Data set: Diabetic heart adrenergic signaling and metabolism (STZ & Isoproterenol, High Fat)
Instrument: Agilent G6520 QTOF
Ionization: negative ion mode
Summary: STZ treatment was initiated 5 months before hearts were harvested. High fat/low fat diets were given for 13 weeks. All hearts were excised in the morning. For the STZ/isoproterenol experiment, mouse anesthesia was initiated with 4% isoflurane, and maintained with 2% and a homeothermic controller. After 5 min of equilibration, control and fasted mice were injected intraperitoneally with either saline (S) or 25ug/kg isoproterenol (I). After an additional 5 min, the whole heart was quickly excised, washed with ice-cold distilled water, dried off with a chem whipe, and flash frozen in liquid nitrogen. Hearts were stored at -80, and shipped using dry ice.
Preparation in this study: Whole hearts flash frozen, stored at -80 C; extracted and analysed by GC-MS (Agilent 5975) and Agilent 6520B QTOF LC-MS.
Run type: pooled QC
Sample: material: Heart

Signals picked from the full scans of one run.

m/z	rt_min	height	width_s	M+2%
304.846	9.98	2.7e3	28	-
306.843	9.98	1.7e3	28	-
345.879	9.98	1.6e3	25	-
258.984	9.98	1.6e3	17	-
410.810	9.98	1.5e3	22	-
387.871	9.98	1.0e3	23	-
770.484	9.98	1.0e3	15	-
248.886	9.99	2.1e3	28	-
181.001	9.99	2.1e3	41	-
344.840	9.99	1.4e3	23	-
186.031	9.99	8.4e2	11	-
153.022	10.01	3.9e3	19	-
894.568	10.01	2.9e3	50	-
256.226	10.01	1.4e3	13	-
886.790	10.01	1.0e3	11	-
177.036	10.01	8.2e2	24	-
269.959	10.02	8.9e2	6	-
238.877	10.04	2.5e3	32	-
420.763	10.04	8.5e2	20	-
176.037	10.06	4.4e3	26	-
895.568	10.06	1.4e3	42	-
193.016	10.06	1.0e3	14	-
364.801	10.06	1.0e3	23	-
329.921	10.06	9.9e2	10	-
296.834	10.06	9.4e2	21	-
240.873	10.07	1.9e3	30	-
210.978	10.07	1.4e3	14	-
362.808	10.07	9.9e2	12	-
142.014	10.09	1.1e3	45	-
1025.475	10.09	8.3e2	35	-
198.885	10.11	3.2e3	38	-
233.994	10.11	1.3e3	25	-
520.253	10.11	9.0e2	11	-
298.830	10.11	8.8e2	30	-
258.839	10.12	3.2e3	24	-
200.882	10.12	2.3e3	35	-
301.049	10.12	1.0e3	27	-
118.965	10.12	1.0e3	44	-
152.932	10.12	9.9e2	13	-
124.102	10.12	9.8e2	14	-
198.953	10.12	9.2e2	18	-
256.842	10.14	3.6e3	23	-
362.806	10.14	9.8e2	7	-
190.996	10.14	9.2e2	21	-
188.997	10.16	3.3e3	24	-
316.796	10.17	1.3e3	23	-
314.800	10.17	1.2e3	16	-
114.015	10.19	2.4e3	23	-
110.067	10.21	1.9e3	26	-
260.836	10.21	1.2e3	25	-
223.029	10.21	9.0e2	9	-
113.031	10.22	3.5e3	26	-
945.483	10.22	2.4e3	75	-
802.541	10.22	8.6e2	22	-
635.191	10.24	1.6e3	82	-
248.964	10.24	1.4e3	62	-
252.823	10.24	9.7e2	32	-
181.999	10.26	2.3e3	6	-
355.829	10.26	1.2e3	25	-
357.829	10.27	1.4e3	28	-
125.001	10.27	1.2e3	21	-
154.167	10.27	9.0e2	35	-
235.030	10.31	3.9e3	18	-
214.031	10.31	2.4e3	12	-
248.830	10.31	1.6e3	21	-
889.535	10.31	1.1e3	37	-
519.095	10.31	9.6e2	38	-
844.537	10.31	8.6e2	67	-
152.931	10.32	1.2e3	14	-
146.061	10.32	9.7e2	16	-
214.035	10.34	2.7e3	15	-
443.118	10.34	2.0e3	27	-
972.403	10.34	1.6e3	32	-
325.020	10.34	1.2e3	19	-
1002.445	10.34	9.8e2	35	-
250.826	10.36	2.0e3	30	-
1061.401	10.36	9.6e2	30	-
421.214	10.37	2.4e3	44	-
742.519	10.37	1.9e3	195	24
360.112	10.37	1.7e3	11	-
295.073	10.37	1.2e3	11	-
562.575	10.37	1.1e3	7	-
271.994	10.37	8.8e2	14	-
837.515	10.39	1.7e3	101	-
946.486	10.39	1.4e3	62	-
295.077	10.39	1.2e3	8	-
345.079	10.39	1.2e3	25	-
274.044	10.39	1.1e3	6	-
991.928	10.39	9.1e2	105	-
96.918	10.39	8.9e2	33	-
115.034	10.39	8.5e2	13	-
150.880	10.41	4.2e3	28	-
247.033	10.41	2.7e3	24	-
1001.441	10.41	1.8e3	32	-
132.912	10.41	1.3e3	22	-
137.030	10.41	1.2e3	35	-
703.481	10.41	9.4e2	19	-
973.411	10.41	8.8e2	22	-
251.103	10.42	3.4e3	9	-
135.024	10.42	1.6e3	16	-
136.887	10.42	1.5e3	31	-
1003.445	10.44	1.5e3	35	-
208.837	10.44	1.4e3	17	-
974.403	10.44	1.2e3	27	-
384.708	10.44	9.8e2	18	-
265.132	10.44	9.3e2	13	-
916.447	10.46	1.8e3	45	-
562.567	10.46	1.0e3	6	-
919.483	10.46	1.0e3	71	-
984.453	10.46	9.6e2	18	-
441.119	10.47	4.3e3	30	-
326.749	10.47	2.3e3	17	-
560.575	10.47	1.5e3	18	-
209.017	10.47	1.3e3	10	-
213.045	10.47	1.0e3	7	-
792.508	10.47	9.8e2	14	-
258.912	10.49	3.6e3	13	18
926.496	10.49	1.9e3	23	-
442.663	10.49	1.8e3	16	-
928.496	10.49	1.6e3	25	-
500.622	10.49	1.6e3	16	-
959.949	10.49	1.6e3	98	-
247.109	10.49	1.6e3	11	-
504.616	10.49	1.4e3	14	-
249.029	10.49	1.4e3	11	-
386.703	10.49	1.1e3	15	-
562.575	10.49	1.1e3	6	-
558.578	10.49	1.1e3	15	-
212.832	10.49	9.8e2	20	-
196.025	10.49	9.6e2	5	-
355.833	10.49	9.0e2	13	-
440.668	10.49	8.5e2	15	-
210.923	10.49	8.4e2	15	-
257.918	10.49	8.4e2	13	-
152.877	10.51	4.1e3	27	-
134.891	10.51	4.0e3	38	-
232.111	10.51	3.8e3	10	-
208.926	10.51	2.3e3	18	-
328.746	10.51	1.9e3	17	-
818.540	10.51	1.6e3	97	-
336.083	10.51	1.4e3	10	-
446.659	10.51	1.1e3	19	-
198.948	10.51	1.1e3	14	-
701.173	10.51	1.1e3	13	-
245.107	10.51	8.7e2	7	-
914.447	10.52	3.2e3	47	-
215.027	10.52	2.6e3	16	-
272.786	10.52	2.2e3	20	-
444.660	10.52	2.0e3	15	-
210.834	10.52	2.0e3	21	-
502.618	10.52	1.9e3	18	-
312.899	10.52	1.8e3	12	-
232.916	10.52	1.8e3	15	-
154.874	10.52	1.5e3	28	-
160.055	10.52	1.3e3	7	-
324.752	10.52	1.2e3	17	-
325.024	10.52	1.2e3	7	-
330.909	10.52	1.0e3	13	-
314.895	10.52	1.0e3	13	-
564.572	10.52	1.0e3	16	-
986.453	10.52	9.2e2	18	67
917.451	10.52	9.1e2	20	-
160.836	10.52	8.3e2	17	-
892.466	10.54	3.9e3	26	57
395.089	10.54	3.8e3	14	-
195.037	10.54	2.3e3	11	-
304.088	10.54	1.6e3	6	-
217.111	10.54	1.3e3	12	-
367.232	10.54	1.2e3	24	-
330.743	10.54	9.6e2	14	-
283.061	10.56	3.1e3	6	-
254.026	10.56	2.3e3	7	-
469.088	10.56	1.4e3	20	-
927.499	10.56	1.2e3	22	-
394.092	10.56	1.1e3	11	-
405.146	10.56	1.0e3	19	-
144.041	10.56	8.8e2	5	-
202.100	10.56	8.8e2	8	-
269.971	10.57	1.4e3	6	-
253.040	10.57	1.3e3	5	-
205.008	10.57	9.7e2	7	-
982.541	10.59	1.9e3	5	-
959.540	10.59	1.3e3	4	-
256.843	10.61	3.7e3	27	-
260.837	10.61	1.1e3	10	-
288.977	10.61	9.0e2	23	-
195.803	10.61	9.0e2	14	-
857.492	10.62	3.4e3	92	-
258.840	10.62	2.8e3	29	-
200.882	10.62	2.2e3	38	-
167.033	10.62	1.4e3	13	-
327.223	10.62	9.4e2	15	-
316.798	10.62	9.0e2	22	-
422.758	10.62	8.9e2	23	-
895.562	10.64	1.6e3	9	-
167.036	10.64	1.5e3	7	-
238.877	10.66	2.8e3	33	-
240.874	10.66	2.0e3	37	-
248.887	10.66	1.9e3	40	-
182.917	10.66	1.2e3	46	-
410.810	10.66	1.2e3	29	-
404.795	10.66	1.0e3	18	-
198.956	10.66	9.9e2	12	-
298.833	10.66	9.6e2	23	-
907.509	10.66	9.5e2	45	-
354.848	10.66	9.2e2	6	-
450.801	10.66	8.8e2	17	-
228.923	10.67	3.4e3	37	-
286.882	10.67	2.7e3	35	-
304.847	10.67	2.6e3	29	-
294.895	10.67	2.0e3	15	-
346.835	10.67	1.3e3	17	-
402.796	10.67	8.8e2	23	-
412.805	10.67	8.4e2	26	-
216.965	10.69	3.4e3	17	-
150.993	10.69	3.3e3	17	-
166.945	10.69	1.3e3	16	-
400.856	10.69	1.2e3	10	-
858.497	10.69	1.2e3	60	-
232.995	10.69	1.1e3	8	-
458.814	10.69	8.5e2	22	-
162.954	10.70	1.5e3	11	-
344.839	10.70	1.4e3	28	-
144.963	10.70	1.3e3	17	-
468.767	10.70	8.9e2	25	-
352.852	10.72	1.9e3	31	-
288.879	10.72	1.3e3	13	-
334.889	10.72	9.2e2	27	-
257.062	10.72	8.5e2	11	-
214.041	10.74	3.0e3	23	-
168.959	10.74	2.5e3	16	-
190.987	10.74	1.8e3	17	-
256.954	10.74	1.2e3	12	-
364.803	10.74	1.1e3	28	-
392.845	10.74	1.1e3	24	-
236.018	10.74	1.0e3	15	-
306.998	10.74	8.9e2	9	-
116.020	10.75	3.4e3	17	-
208.952	10.75	1.9e3	18	-
306.844	10.75	1.7e3	29	-
206.987	10.75	1.7e3	15	-
172.016	10.75	1.5e3	15	-
190.045	10.75	1.5e3	11	-
117.021	10.75	1.2e3	10	-
968.513	10.75	9.0e2	29	35
210.950	10.75	8.4e2	19	-
280.971	10.77	1.2e3	13	-
274.920	10.77	1.1e3	16	-
335.024	10.77	1.0e3	10	-
271.996	10.77	9.6e2	9	-
397.063	10.79	1.7e3	9	-
306.993	10.79	1.1e3	9	-
396.066	10.79	1.1e3	11	-
997.537	10.79	8.6e2	15	-
244.994	10.80	2.5e3	10	-
130.045	10.80	1.7e3	10	-
313.041	10.80	1.5e3	9	-
198.885	10.82	3.4e3	37	-
203.029	10.82	1.4e3	9	-
170.955	10.82	1.0e3	10	-
143.046	10.84	1.9e3	15	-
892.468	10.85	2.0e3	4	-
214.948	10.85	1.5e3	16	-
135.039	10.85	9.3e2	14	-
1024.018	10.85	8.4e2	10	-
137.029	10.90	3.9e3	9	-
279.060	10.90	3.7e3	6	-
180.920	10.90	3.1e3	52	-
383.103	10.90	3.0e3	20	-
217.044	10.90	2.7e3	7	-
134.041	10.90	1.1e3	30	-
405.132	10.90	1.0e3	13	-
278.063	10.90	9.5e2	5	-
137.031	10.92	3.3e3	10	-
286.053	10.92	1.7e3	7	-
129.013	10.94	4.6e3	24	-
176.977	10.94	1.9e3	47	-
888.540	10.94	1.2e3	67	-
983.549	10.94	8.4e2	6	-
174.011	10.95	3.0e3	8	-
150.017	10.95	1.8e3	9	-
302.045	10.95	1.4e3	10	-
405.140	10.95	1.3e3	11	-
99.004	10.95	1.1e3	9	-
302.123	10.95	9.0e2	7	-
203.014	10.95	8.5e2	13	-
198.955	10.97	1.1e3	28	-
126.010	10.97	9.5e2	11	-
443.116	10.97	8.5e2	14	-
168.070	10.97	8.3e2	8	-
282.242	10.99	1.7e3	61	-
878.567	10.99	1.1e3	8	-
156.949	11.00	8.6e2	17	-
160.056	11.02	2.0e3	10	-
164.972	11.02	1.2e3	63	-
216.080	11.02	1.2e3	12	-
144.026	11.02	8.6e2	15	-
204.962	11.04	1.3e3	30	-
181.004	11.04	1.2e3	8	-
632.236	11.04	1.0e3	12	-
303.223	11.04	8.2e2	52	-
336.007	11.05	1.3e3	11	-
163.054	11.05	1.1e3	10	-
116.030	11.05	1.0e3	17	-
355.992	11.05	8.2e2	9	-
400.044	11.07	1.8e3	13	-
315.114	11.07	1.6e3	13	-
558.349	11.07	1.5e3	12	-
172.072	11.07	1.2e3	6	-
320.016	11.07	1.1e3	11	-
766.520	11.07	1.0e3	71	-
444.192	11.09	4.2e3	8	-
548.163	11.09	3.5e3	8	-
300.096	11.09	3.1e3	10	-
298.034	11.09	2.9e3	9	-
262.059	11.09	1.6e3	10	-
679.256	11.09	1.3e3	7	-
373.117	11.09	1.2e3	13	-
244.092	11.10	4.3e3	12	-
225.084	11.10	1.9e3	10	-
304.058	11.10	1.8e3	13	-
334.012	11.10	1.7e3	8	-
138.012	11.10	8.6e2	11	-
451.166	11.12	1.7e3	13	-
609.127	11.12	8.2e2	8	-
239.107	11.14	4.2e3	17	-
864.548	11.14	1.4e3	137	-
807.964	11.14	1.3e3	10	-
297.063	11.14	9.8e2	12	-
516.140	11.14	8.5e2	12	-
248.963	11.15	9.8e2	32	-
217.111	11.19	2.7e3	10	-
243.060	11.19	2.1e3	10	-
181.000	11.19	1.1e3	39	-
405.145	11.20	1.2e3	95	-
413.072	11.20	9.1e2	8	-
207.061	11.22	2.6e3	206	-
327.222	11.24	9.4e2	28	-
255.973	11.25	1.1e3	8	-
701.175	11.25	1.0e3	18	-
186.034	11.25	8.8e2	11	-
185.987	11.27	3.3e3	10	-
207.969	11.27	2.2e3	9	-
190.004	11.27	1.2e3	7	-
187.985	11.30	1.1e3	13	-
248.962	11.30	8.5e2	8	-
111.013	11.32	1.5e3	13	-
470.092	11.32	1.0e3	25	-
764.492	11.35	9.3e2	32	-
288.116	11.35	8.8e2	8	-
775.525	11.37	1.3e3	52	-
452.083	11.37	9.9e2	26	-
451.079	11.42	3.6e3	42	-
895.569	11.42	2.6e3	148	-
248.966	11.42	1.1e3	27	-
307.099	11.43	1.8e3	13	-
421.214	11.43	1.6e3	54	-
195.802	11.43	1.0e3	10	-
468.090	11.45	1.3e3	33	-
747.479	11.45	1.1e3	103	-
173.020	11.47	1.5e3	8	-
197.800	11.47	1.0e3	33	-
198.951	11.48	9.5e2	46	-
743.521	11.50	9.2e2	43	-
450.082	11.52	1.2e3	33	-
136.886	11.52	1.0e3	41	-
345.080	11.53	8.8e2	17	-
896.567	11.55	1.1e3	62	-
146.041	11.57	2.5e3	13	-
233.048	11.57	1.3e3	14	-
253.037	11.57	9.8e2	24	-
443.124	11.58	1.1e3	12	-
231.055	11.60	2.4e3	27	-
256.226	11.60	1.5e3	12	-
195.804	11.60	1.0e3	48	-
195.079	11.62	2.1e3	27	-
635.193	11.63	1.1e3	60	-
865.552	11.63	9.3e2	45	-
197.800	11.65	1.2e3	39	-
178.053	11.65	1.1e3	25	-
819.547	11.65	9.4e2	62	-
232.916	11.65	8.5e2	24	-
391.057	11.65	8.3e2	39	-
147.060	11.68	4.6e3	12	-
247.034	11.68	1.4e3	33	-
230.002	11.68	1.2e3	10	-
519.095	11.68	1.2e3	40	-
129.050	11.70	9.5e2	10	-
252.057	11.72	1.2e3	11	-
180.925	11.72	1.1e3	8	-
204.080	11.73	1.5e3	20	-
203.062	11.73	1.3e3	8	-
832.554	11.73	9.2e2	93	-
187.065	11.75	4.3e3	11	-
788.501	11.75	2.7e3	160	-
248.963	11.75	9.1e2	17	-
789.508	11.80	1.6e3	151	-
282.243	11.83	1.5e3	17	-
485.236	11.83	1.0e3	22	-
199.067	11.83	8.8e2	15	-
